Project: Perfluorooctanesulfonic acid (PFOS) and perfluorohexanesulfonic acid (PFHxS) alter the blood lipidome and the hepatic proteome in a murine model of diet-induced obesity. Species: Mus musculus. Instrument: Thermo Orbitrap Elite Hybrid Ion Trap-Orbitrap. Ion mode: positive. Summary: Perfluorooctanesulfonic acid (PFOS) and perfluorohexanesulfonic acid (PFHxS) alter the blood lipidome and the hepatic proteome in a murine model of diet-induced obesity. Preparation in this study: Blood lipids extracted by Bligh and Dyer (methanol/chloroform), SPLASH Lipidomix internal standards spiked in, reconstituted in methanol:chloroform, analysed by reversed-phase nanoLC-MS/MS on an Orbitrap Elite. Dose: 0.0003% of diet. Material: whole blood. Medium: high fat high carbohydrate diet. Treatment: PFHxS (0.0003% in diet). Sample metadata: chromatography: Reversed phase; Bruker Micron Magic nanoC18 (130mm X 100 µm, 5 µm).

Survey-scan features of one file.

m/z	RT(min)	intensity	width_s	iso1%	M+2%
451.230	33.43	1.0e3	22	-	-
443.047	33.43	1.0e3	15	-	-
437.251	33.43	9.5e2	16	-	-
566.070	33.43	9.2e2	23	-	-
421.183	33.43	9.0e2	14	-	-
351.251	33.43	7.8e2	22	-	-
468.101	33.46	1.6e4	204	-	-
383.204	33.46	3.2e3	20	-	-
702.438	33.46	3.1e3	147	70	-
409.115	33.46	2.0e3	58	-	-
455.313	33.46	1.3e3	91	-	-
447.345	33.46	1.2e3	54	-	-
375.214	33.50	1.4e4	35	-	-
415.094	33.50	2.4e3	15	-	-
559.322	33.50	1.8e3	156	-	-
363.141	33.50	1.3e3	79	-	-
680.394	33.50	1.3e3	65	-	-
351.178	33.57	5.8e3	116	-	-
357.203	33.57	5.6e3	108	21	-
431.261	33.57	4.7e3	21	-	-
419.240	33.57	4.0e3	151	21	-
697.451	33.57	2.0e3	176	-	-
407.205	33.57	1.8e3	94	-	-
540.307	33.57	1.8e3	73	-	-
353.157	33.57	1.7e3	130	-	-
387.098	33.57	1.5e3	65	-	-
754.978	33.57	1.5e3	141	-	-
437.214	33.57	1.3e3	135	-	-
379.245	33.57	1.3e3	146	-	-
664.462	33.57	1.1e3	78	-	-
543.328	33.57	1.1e3	63	-	-
608.355	33.64	2.4e3	84	-	-
675.438	33.64	2.1e3	137	-	-
353.194	33.64	1.9e3	111	-	-
387.180	33.64	1.7e3	48	-	-
405.189	33.64	1.5e3	92	-	-
620.435	33.64	1.4e3	218	-	-
400.057	33.64	1.4e3	60	-	-
377.157	33.64	1.1e3	44	-	-
416.285	33.64	1.0e3	31	-	-
399.021	33.67	1.2e4	88	20	-
401.037	33.67	5.7e3	36	-	-
359.240	33.67	3.5e3	102	-	-
385.235	33.67	3.1e3	134	-	-
441.069	33.67	3.0e3	186	-	-
462.267	33.67	2.8e3	29	-	-
379.209	33.67	2.3e3	123	-	-
365.157	33.67	2.1e3	124	-	-
393.189	33.67	1.6e3	147	-	-
369.225	33.67	1.4e3	62	-	-
439.230	33.67	1.2e3	74	-	-
427.148	33.67	1.2e3	16	-	-
702.407	33.67	1.1e3	49	-	-
443.084	33.67	1.1e3	18	-	-
426.218	33.67	1.0e3	22	-	-
776.991	33.67	9.3e2	31	-	-
475.018	33.73	5.0e3	88	31	-
455.225	33.73	4.5e3	26	-	-
373.199	33.73	3.9e3	123	-	-
363.177	33.73	3.7e3	114	-	-
503.134	33.73	3.5e3	20	-	-
361.198	33.73	3.1e3	129	-	-
407.241	33.73	2.6e3	148	-	-
387.155	33.73	2.4e3	19	-	-
365.106	33.73	2.0e3	128	-	-
417.224	33.73	1.9e3	132	-	-
401.266	33.73	1.8e3	140	-	-
397.183	33.73	1.7e3	84	-	-
359.182	33.73	1.6e3	99	-	-
395.204	33.73	1.6e3	144	-	-
385.005	33.73	1.6e3	133	-	-
431.240	33.73	1.5e3	68	-	-
352.181	33.73	1.3e3	62	-	-
429.261	33.73	1.2e3	51	-	-
387.235	33.73	1.2e3	33	-	-
445.313	33.73	1.2e3	26	-	-
375.251	33.73	1.1e3	92	-	-
383.149	33.73	1.1e3	28	-	-
416.087	33.73	9.5e2	34	-	-
453.209	33.73	9.1e2	83	-	-
373.235	33.73	9.0e2	29	-	-
425.287	33.77	1.2e4	138	21	14
377.230	33.77	8.3e3	51	23	-
381.261	33.77	3.1e3	151	-	-
381.188	33.77	2.8e3	120	-	-
373.220	33.77	2.5e3	104	-	-
367.209	33.77	2.1e3	124	-	-
375.178	33.77	2.1e3	76	-	-
361.162	33.77	2.0e3	90	-	-
433.256	33.77	1.8e3	216	-	-
371.183	33.77	1.7e3	102	-	-
351.142	33.77	1.7e3	85	-	-
423.199	33.77	1.5e3	104	-	-
350.202	33.77	1.2e3	63	-	-
373.140	33.77	1.1e3	33	-	-
449.251	33.77	1.1e3	130	-	-
357.050	33.83	5.3e3	80	-	-
365.193	33.83	4.1e3	123	-	-
393.225	33.83	2.8e3	128	-	-
377.193	33.83	2.0e3	71	-	-
